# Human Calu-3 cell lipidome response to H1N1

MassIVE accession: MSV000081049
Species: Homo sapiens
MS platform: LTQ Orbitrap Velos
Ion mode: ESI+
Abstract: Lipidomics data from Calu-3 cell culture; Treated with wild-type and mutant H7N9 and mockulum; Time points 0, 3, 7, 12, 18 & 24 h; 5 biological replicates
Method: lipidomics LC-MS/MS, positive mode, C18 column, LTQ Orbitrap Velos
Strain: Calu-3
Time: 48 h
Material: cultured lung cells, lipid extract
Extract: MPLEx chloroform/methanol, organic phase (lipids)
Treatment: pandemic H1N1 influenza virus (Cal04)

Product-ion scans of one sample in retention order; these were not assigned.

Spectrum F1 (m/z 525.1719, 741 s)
m/z,Intensität
147.1145,8
227.0430,2
239.0428,6
337.0186,59
413.0487,36
469.1104,100
525.1716,47

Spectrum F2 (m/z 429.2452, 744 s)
m/z,Intensität
98.9828,100
149.0426,4
208.9498,55
318.9176,7
341.0127,7
359.0232,11
361.9569,6
370.9568,10
371.9524,7

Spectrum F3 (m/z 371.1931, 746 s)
m/z,Intensität
175.0127,6
195.0329,13
231.0745,7
259.0690,5
268.2592,3
315.1310,100

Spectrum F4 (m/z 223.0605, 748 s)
m/z,Intensität
105.0480,17
129.1013,4
135.0727,3
154.9602,3
177.0753,37
178.1172,2
181.0686,4
193.0841,2
195.0753,3
205.1151,39
206.0133,4
206.9870,100

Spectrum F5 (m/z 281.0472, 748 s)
m/z,Intensität
91.0527,1
95.0844,2
97.0999,1
104.9908,3
105.0320,1
109.0997,2
121.0995,1
123.1146,1
135.1142,1
161.0946,1
194.9173,1
203.0822,1
215.9714,1
235.1071,1
235.2015,1
235.2350,1
245.1841,1
245.2251,1
263.1065,1
263.1440,1
263.1955,1
263.2322,1
265.0141,1
266.1082,1
266.9899,1
281.0479,100

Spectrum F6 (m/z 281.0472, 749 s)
m/z,Intensität
105.1012,6
142.1209,5
143.1788,3
157.1360,3
177.1761,3
183.0696,4
203.1004,2
207.1978,3
221.1779,4
225.1572,3
235.1866,8
236.1625,3
237.0948,2
239.0997,9
245.2552,26
253.2557,5
263.1856,100
264.0829,6
272.2614,3

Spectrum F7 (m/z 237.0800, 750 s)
m/z,Intensität
116.9664,81
117.0684,2
134.9767,11
152.9869,3
195.0331,100
227.9218,3
237.0800,6

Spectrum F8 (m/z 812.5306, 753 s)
m/z,Intensität
207.9642,86
208.8995,3
548.3602,3
605.6630,63
609.4253,3
627.6373,79
628.9854,3
645.6252,8
650.5955,3
666.5768,2
699.0166,4
714.6886,44
725.5474,100
727.1262,6
754.6641,2
777.7775,2
794.4453,6
795.3004,5
812.5341,12

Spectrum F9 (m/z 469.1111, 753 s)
m/z,Intensität
129.0685,2
141.0677,14
159.0779,11
169.0732,6
175.0129,3
221.0326,4
227.0432,13
239.0429,28
257.0532,2
283.1060,3
337.0182,4
413.0487,77
469.1102,100

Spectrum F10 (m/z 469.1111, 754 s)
m/z,Intensität
122.1482,4
211.1206,4
279.1525,4
339.0668,5
371.0138,4
383.0305,5
384.1831,12
389.1111,6
391.3802,11
395.3162,5
405.4129,7
406.0956,5
408.5024,9
409.2222,26
411.0820,11
413.0016,100
414.1368,14
423.3117,8
425.1948,16
428.0695,16
431.2459,6
433.0689,7
441.2471,4
450.4677,13
451.4736,63
452.4348,19
460.9326,6
463.4368,18

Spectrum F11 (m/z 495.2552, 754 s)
m/z,Intensität
127.0136,8
133.0843,4
179.0434,12
181.0233,29
184.0712,6
195.0385,12
209.0528,6
227.0458,4
257.0541,4
276.3267,2
283.1052,19
313.1154,53
318.8524,4
339.1663,4
357.1412,4
369.1768,99
376.9525,3
383.0581,5
439.1214,100
439.1905,4
454.8293,3

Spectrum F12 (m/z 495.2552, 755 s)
m/z,Intensität
369.3030,20
394.2345,6
399.2383,2
410.7090,3
435.2302,5
436.2095,5
437.3909,5
439.1471,100
440.2113,5
450.3340,3
451.6599,2
452.9413,2
454.0521,5
459.2458,3
463.4348,4
477.4177,10
478.3135,4
487.1081,25

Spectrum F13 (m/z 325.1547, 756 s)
m/z,Intensität
91.0530,22
95.0843,2
105.0320,100
105.0683,41
107.0474,5
117.0680,14
167.0833,4
191.0828,3
193.0976,5
201.0433,6
205.0978,39
219.1131,15
220.0847,30
221.0924,26
222.9728,6
223.9747,9
229.0974,12
233.0928,2
233.1609,9
234.1004,4
247.1079,10
264.9858,3
265.0010,5
265.9844,14
278.8091,7
281.1277,6
307.1430,13
325.1519,16

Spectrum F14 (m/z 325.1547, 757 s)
m/z,Intensität
104.9854,32
117.0753,3
151.1319,6
205.0101,57
207.0504,4
210.8944,3
212.9737,4
219.1318,13
221.1143,12
229.1206,14
233.1169,6
243.0537,5
247.1857,8
251.2719,3
255.0780,5
261.2893,4
265.0367,17
269.3096,5
279.2554,9
281.1740,8
282.1715,3
289.2167,9
293.1953,7
297.1984,10
306.1610,4
307.1671,100
308.1855,6
325.1503,37

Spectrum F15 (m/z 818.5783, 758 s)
m/z,Intensität
233.8168,3
441.7058,3
481.4923,2
485.1441,2
577.3870,3
600.2573,6
631.8083,2
632.6737,3
633.6697,100
703.1610,5
728.6749,5
731.6666,19
733.4386,9
742.1475,4
745.0911,2
758.3137,3
770.3346,3
774.8187,11
783.5801,3
791.3252,5
800.4103,9
801.5693,7

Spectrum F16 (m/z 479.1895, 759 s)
m/z,Intensität
117.0083,4
147.0782,7
147.1145,3
149.0340,5
163.0491,3
179.0440,7
181.0231,38
189.0278,3
193.0588,3
245.0896,6
369.1767,100
383.1925,2
391.1012,4
423.1264,4
447.1620,20
479.1866,12

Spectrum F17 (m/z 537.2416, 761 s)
m/z,Intensität
147.0783,23
149.0423,75
150.0414,19
167.0530,15
219.1702,26
221.0800,11
222.0784,8
223.0611,9
224.0617,9
225.0387,7
238.1346,7
281.0464,71
282.0469,78
299.0566,100
300.0573,90
342.0110,13
344.9706,19
345.9708,24
359.0207,8
360.0217,17
369.1757,67
398.3305,8
399.3009,40
408.0991,7
415.0248,14
416.0307,65
447.1659,12
479.1895,7

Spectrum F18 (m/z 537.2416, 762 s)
m/z,Intensität
219.1748,8
281.1195,12
282.0409,11
357.2224,3
399.4184,5
403.1601,4
452.0734,3
477.3514,4
479.2497,70
492.9165,2
501.5778,2
503.2307,4
504.0872,37
505.4902,3
519.5488,30
520.2435,100
521.3069,2
528.6889,6

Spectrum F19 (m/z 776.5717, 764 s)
m/z,Intensität
281.2006,2
339.1778,2
374.0481,3
440.8541,4
442.3221,3
492.8490,3
589.4990,4
591.5724,100
592.9272,4
623.2101,2
648.7118,7
657.2072,3
691.3655,3
699.2612,3
704.3872,5
714.4095,3
716.7672,3
718.2709,3
719.0939,3
721.3615,4
733.1746,4
734.4387,4
739.0511,7
740.6414,3
746.9609,3
758.9915,3
759.6774,4
766.4655,12

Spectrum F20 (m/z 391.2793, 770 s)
m/z,Intensität
71.0964,7
113.1087,27
148.9806,87
166.9805,20
260.2339,4
261.1671,26
279.1295,100
373.3750,8

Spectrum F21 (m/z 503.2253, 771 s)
m/z,Intensität
217.0246,11
353.1614,9
447.1640,100
485.2151,2

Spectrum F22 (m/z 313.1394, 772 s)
m/z,Intensität
91.0530,82
95.0842,9
101.0582,21
105.0320,52
105.0684,8
109.1000,5
111.0424,34
115.0531,7
117.0680,5
121.0999,6
129.0528,22
145.0990,23
149.0211,35
159.0778,8
183.0331,19
183.0988,6
193.0979,29
201.0433,100
202.0463,7
217.0981,7
253.1897,8
255.8846,18
267.0789,13
271.1621,10
283.0266,52
284.0273,9
285.0052,9
295.1086,5

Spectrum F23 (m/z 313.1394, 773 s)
m/z,Intensität
149.0764,14
183.1727,8
191.1164,3
193.0717,5
201.1034,4
204.9844,100
213.2018,3
235.1698,5
239.0891,19
253.0440,5
257.2010,3
267.3193,7
281.2438,2
295.2088,16

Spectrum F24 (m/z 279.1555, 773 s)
m/z,Intensität
95.0842,38
105.0319,6
107.0840,11
109.0996,34
115.0123,22
119.0831,5
121.0993,13
123.1148,29
131.0832,5
133.1001,6
135.1151,13
137.1306,12
147.1145,8
149.0210,100
149.1302,6
151.1461,7
159.1140,7
161.1290,6
173.1305,8
179.0322,6
181.1200,5
187.1436,5
195.1348,5
197.0885,31
209.1499,6
243.2067,12
255.9112,8
261.2169,26

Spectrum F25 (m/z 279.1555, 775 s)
m/z,Intensität
148.9190,17
167.0152,2
187.1249,3
195.1831,2
197.1346,10
204.9843,100
223.1676,2
237.1100,3
243.1702,8
261.1508,21

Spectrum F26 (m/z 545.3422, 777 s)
m/z,Intensität
193.0441,40
195.0916,21
217.0506,10
249.2264,10
252.1546,21
313.3023,36
346.2327,9
356.1633,10
367.2179,12
375.2134,13
399.1648,23
400.3213,11
403.0504,16
460.1986,21
460.9625,10
482.1320,18
485.2205,52
486.0552,14
487.0943,42
487.7831,12
488.4944,11
489.3628,20
509.0402,11
513.6684,20
527.3500,100
528.4059,98
536.1703,27
537.1641,49

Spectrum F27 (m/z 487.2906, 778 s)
m/z,Intensität
319.1043,18
375.1660,100
431.2270,12

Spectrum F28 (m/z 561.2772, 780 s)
m/z,Intensität
95.0434,4
176.9982,4
208.8283,4
237.9901,4
367.0417,4
411.2148,4
433.6714,4
503.2239,100
537.4485,4
561.2772,21

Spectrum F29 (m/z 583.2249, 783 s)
m/z,Intensität
184.0941,16
201.1392,9
242.1851,10
285.0335,12
445.3363,43
471.6659,10
481.4347,13
482.3365,10
498.0882,18
507.2953,11
509.5558,11
523.1340,84
524.3521,18
525.3220,28
526.2768,13
527.2837,11
538.3213,21
539.3342,17
540.0500,17
547.4636,15
548.3823,10
552.5069,19
564.2449,14
565.2972,100
571.5689,19
572.3638,18
573.7269,14
575.0953,12

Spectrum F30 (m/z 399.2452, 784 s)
m/z,Intensität
98.9828,9
101.0947,15
111.0424,3
124.9978,5
143.0083,20
199.0697,100
243.0958,5
299.1574,22
343.1254,7

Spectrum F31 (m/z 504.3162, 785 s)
m/z,Intensität
106.8712,9
108.0427,100
167.0087,7
204.1468,7
217.0955,58
218.0980,42
219.1007,37
232.1721,8
246.7795,8
257.0643,7
317.1308,11
324.7750,9
355.1890,26
371.1585,14
375.1655,27
376.1706,62
412.0402,16
432.2302,60
433.1139,8
448.1655,22
449.1685,99
488.2956,23

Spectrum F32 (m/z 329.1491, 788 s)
m/z,Intensität
105.0725,3
167.0265,2
205.0459,22
207.0494,4
209.0640,100
233.1343,3
251.0483,15
252.9820,10
283.1254,8
293.0911,3
311.1178,34

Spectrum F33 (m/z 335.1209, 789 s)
m/z,Intensität
71.1025,8
89.0174,14
97.1202,10
123.0764,19
133.1335,13
135.1566,7
139.1542,6
153.0819,8
168.0165,9
177.0544,18
195.1241,61
199.2138,9
229.1479,30
233.2014,18
247.1800,8
249.7275,9
253.0520,9
257.2498,9
271.2010,15
274.9127,42
277.1464,12
279.2495,21
289.2631,11
291.2982,9
293.0552,5
299.2807,28
300.2616,8
317.1639,100

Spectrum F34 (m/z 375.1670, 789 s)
m/z,Intensität
119.0838,4
263.0428,100
282.2748,4
319.1045,92
375.1663,22

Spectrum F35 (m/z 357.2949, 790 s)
m/z,Intensität
91.0527,2
105.0319,11
105.0687,3
115.0372,22
217.0994,2
227.9219,14
237.1230,3
237.9170,4
267.9637,35
276.8098,3
279.9510,3
287.0030,4
298.8408,5
301.1155,3
316.8531,100
317.8556,4
324.9850,2
326.8484,22
339.1330,2
341.0142,4

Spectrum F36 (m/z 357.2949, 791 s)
m/z,Intensität
115.0209,36
133.0126,26
209.0500,6
217.1190,3
219.1530,4
227.1230,24
237.1370,13
239.1771,3
245.1889,100
261.0573,3
279.1281,2
281.1774,3
282.1602,2
283.1782,3
285.2508,2
296.9391,8
299.2283,3
301.1578,18
303.2506,2
311.1784,4
313.0578,3
314.1905,3
315.9335,4
317.1698,3
321.2667,6
339.1906,44
340.1848,15
341.0296,51

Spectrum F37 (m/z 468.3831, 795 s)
m/z,Intensität
97.0999,2
117.0894,3
133.0841,59
177.1095,16
184.0705,100
195.1200,3
239.1452,3
257.2435,5
283.1712,10
451.3564,4

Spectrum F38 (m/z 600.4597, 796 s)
m/z,Intensität
97.0999,4
111.1154,4
113.1310,2
114.0897,4
117.0894,11
131.0680,3
133.0840,100
169.1920,3
177.1094,27
221.1347,4
257.2433,5

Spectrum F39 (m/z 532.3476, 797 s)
m/z,Intensität
319.1046,15
375.1666,100
431.2279,26
487.2895,4

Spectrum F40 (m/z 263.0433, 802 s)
m/z,Intensität
83.1002,2
109.0893,4
135.1352,5
149.1151,2
164.0586,4
165.1341,12
175.2037,5
177.0442,3
179.1737,3
185.0192,3
189.1459,9
191.1313,4
203.0465,5
204.0968,6
205.1360,3
207.1671,4
217.2679,6
220.1116,2
221.0639,5
222.2237,7
227.1304,3
235.0089,8
245.2580,100

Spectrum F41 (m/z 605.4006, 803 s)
m/z,Intensität
93.0689,9
95.0842,100
97.0998,58
102.1264,17
109.0996,72
109.1371,4
111.1152,36
121.0993,36
123.1151,45
129.1666,4
135.1150,37
137.1301,31
149.1302,17
151.1457,14
153.1264,9
163.1472,11
165.1617,10
193.1906,5
247.2384,24
263.0392,6
265.2482,80
267.2640,31
287.7988,4
379.9630,4
486.0569,5
563.2175,13
577.4207,5
590.7218,5

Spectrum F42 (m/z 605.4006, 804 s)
m/z,Intensität
503.2973,3
504.3427,2
509.3684,4
546.3358,19
547.3076,100
587.2556,4
596.6405,2

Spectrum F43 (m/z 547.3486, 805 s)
m/z,Intensität
362.3841,5
371.2946,4
407.0324,2
417.1975,3
427.8761,3
449.2337,2
460.1257,4
486.6802,13
487.3961,100
488.5284,13
491.2422,3
501.4699,2
502.2097,3
503.2415,3
521.3636,2
529.3837,19
530.4133,16
538.5944,14

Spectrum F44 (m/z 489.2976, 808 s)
m/z,Intensität
319.1039,7
320.1079,19
321.1105,19
375.1650,9
376.1696,63
377.1724,100
432.2290,3
433.1455,3
433.2339,11

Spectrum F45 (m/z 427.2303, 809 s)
m/z,Intensität
94.8765,4
101.0583,44
105.0322,11
111.0425,100
129.0528,74
147.0629,9
150.1680,4
269.2071,13
315.1675,4
319.6830,4
427.2302,8

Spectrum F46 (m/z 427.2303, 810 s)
m/z,Intensität
128.9806,27
144.8292,34
183.1074,59
185.1188,49
246.3060,61
295.1277,65
305.2595,29
307.1588,81
339.1702,27
352.3389,37
366.1054,13
367.2843,53
395.2518,88
409.2815,100

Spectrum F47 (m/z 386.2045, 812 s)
m/z,Intensität
91.0529,9
159.0779,34
175.1087,2
187.1087,13
187.1450,4
215.1395,100
257.0531,6
308.1306,2
313.1150,66

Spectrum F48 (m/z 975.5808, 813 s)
m/z,Intensität
319.1040,10
320.1075,7
321.1119,3
375.1660,93
376.1696,100
377.1719,38
431.2271,27
432.2307,38
433.2338,17
487.2847,3
488.2932,5
531.2533,4

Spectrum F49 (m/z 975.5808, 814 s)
m/z,Intensität
262.9979,6
263.9994,3
319.1279,7
320.1219,7
375.1428,45
376.1540,45
377.1674,16
431.2336,32
432.2054,35
433.2243,15
487.3228,54
488.3228,100
489.3145,55

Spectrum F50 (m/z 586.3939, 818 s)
m/z,Intensität
340.1428,5
348.0013,6
397.2808,4
431.3191,12
432.3382,4
451.9442,4
465.2231,5
487.2742,78
488.0169,7
499.2398,6
523.5807,7
525.2952,31
526.2719,100
527.3165,29
528.4688,9
529.2092,7
530.2737,5
531.2969,7
541.2476,3
543.2142,8
544.3005,9
545.2099,37
547.1535,7
567.4923,8
568.9178,20
569.5778,21
570.3082,5
575.5076,3

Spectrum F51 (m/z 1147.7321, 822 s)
m/z,Intensität
437.4584,2
531.2452,5
573.2910,8
600.4645,4
617.2867,8
722.2091,16
751.4794,4
1023.7307,5
1044.2378,4
1060.5490,13
1075.5421,9
1085.5809,7
1091.6351,10
1112.9625,19
1118.3052,10
1147.7360,100
